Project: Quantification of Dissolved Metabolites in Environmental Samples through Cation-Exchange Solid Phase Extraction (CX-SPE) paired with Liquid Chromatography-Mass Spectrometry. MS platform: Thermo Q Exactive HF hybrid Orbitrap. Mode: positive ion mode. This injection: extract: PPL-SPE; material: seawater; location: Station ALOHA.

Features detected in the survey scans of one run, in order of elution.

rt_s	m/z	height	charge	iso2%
403	138.066	1.5e5	-	-
403	148.087	1.4e5	-	-
403	138.103	1.4e5	-	-
403	103.087	1.4e5	-	-
403	202.109	1.3e5	-	-
403	108.056	1.1e5	-	-
403	195.123	1.1e5	-	-
403	139.087	1.0e5	-	-
403	191.093	1.0e5	-	-
403	177.114	1.0e5	-	-
403	232.119	9.8e4	-	-
403	99.092	9.7e4	-	-
403	207.124	9.6e4	-	-
403	100.087	9.5e4	-	-
403	227.175	8.7e4	-	-
403	176.093	8.2e4	-	-
403	216.124	8.0e4	-	-
403	204.125	7.8e4	-	-
403	188.093	7.4e4	-	-
403	195.088	7.3e4	-	-
403	245.114	5.0e4	-	-
403	126.078	4.7e4	-	-
403	262.144	4.3e4	-	-
403	344.228	3.3e4	-	-
403	121.076	3.2e4	-	-
403	244.133	2.9e4	-	-
403	120.056	2.7e4	-	-
403	100.040	2.7e4	-	-
403	240.142	2.5e4	-	-
403	288.144	2.5e4	-	-
403	371.327	2.5e4	-	-
404	331.201	2.7e4	-	-
404	318.170	2.5e4	-	-
405	385.197	2.5e4	-	-
405	208.170	2.2e4	-	-
405	238.108	1.7e4	-	-
406	373.234	1.4e5	-	-
406	382.201	2.6e4	-	-
406	395.216	2.5e4	-	-
406	236.128	2.2e4	-	-
406	227.535	2.1e4	-	-
407	280.176	6.9e4	-	-
407	356.228	6.5e4	-	-
407	449.338	2.9e4	-	-
407	198.113	2.4e4	-	-
407	410.375	2.2e4	-	-
407	312.144	1.8e4	-	-
408	431.287	1.5e5	1	-
408	420.121	1.0e5	-	-
408	253.111	4.5e4	-	-
408	524.216	3.0e4	-	-
408	87.100	2.3e4	-	-
408	371.229	2.2e4	-	-
408	148.097	2.1e4	-	-
408	162.113	2.0e4	-	-
409	505.222	6.0e4	-	-
409	380.173	5.6e4	-	-
409	336.147	4.4e4	-	-
409	222.149	2.1e4	-	-
409	239.102	1.9e4	-	-
410	245.079	2.9e4	-	-
410	225.123	2.6e4	-	-
411	141.114	1.7e5	-	-
411	169.097	1.6e5	-	-
411	300.202	1.5e5	-	-
411	289.141	1.3e5	-	-
411	245.151	1.3e5	-	-
411	194.129	1.2e5	-	-
411	258.135	1.1e5	-	-
411	284.125	1.1e5	-	-
411	264.158	9.6e4	-	-
411	297.158	8.8e4	-	-
411	299.161	8.3e4	-	-
411	226.108	8.1e4	-	-
411	302.137	7.6e4	-	-
411	283.130	7.2e4	-	-
411	130.061	7.1e4	-	-
411	297.146	7.1e4	-	-
411	240.124	6.8e4	-	-
412	212.900	3.0e4	-	-
412	505.120	2.2e4	-	-
413	137.046	1.6e5	-	-
413	112.062	1.0e5	-	-
413	158.097	2.1e4	-	-
414	60.082	4.2e4	-	-
414	106.066	2.7e4	-	-
414	256.155	2.2e4	-	-
414	370.186	2.2e4	-	-
414	136.076	2.1e4	-	-
414	245.096	1.9e4	-	-
414	212.164	1.7e4	-	-
414	145.076	2.5e4	-	-
414	132.056	2.1e4	-	-
414	85.051	2.1e4	-	-
414	216.066	1.9e4	-	-
414	311.123	1.8e4	-	-
415	199.181	1.0e5	-	-
415	315.157	2.4e4	-	-
415	91.042	2.0e4	-	-
415	421.048	1.8e4	-	-
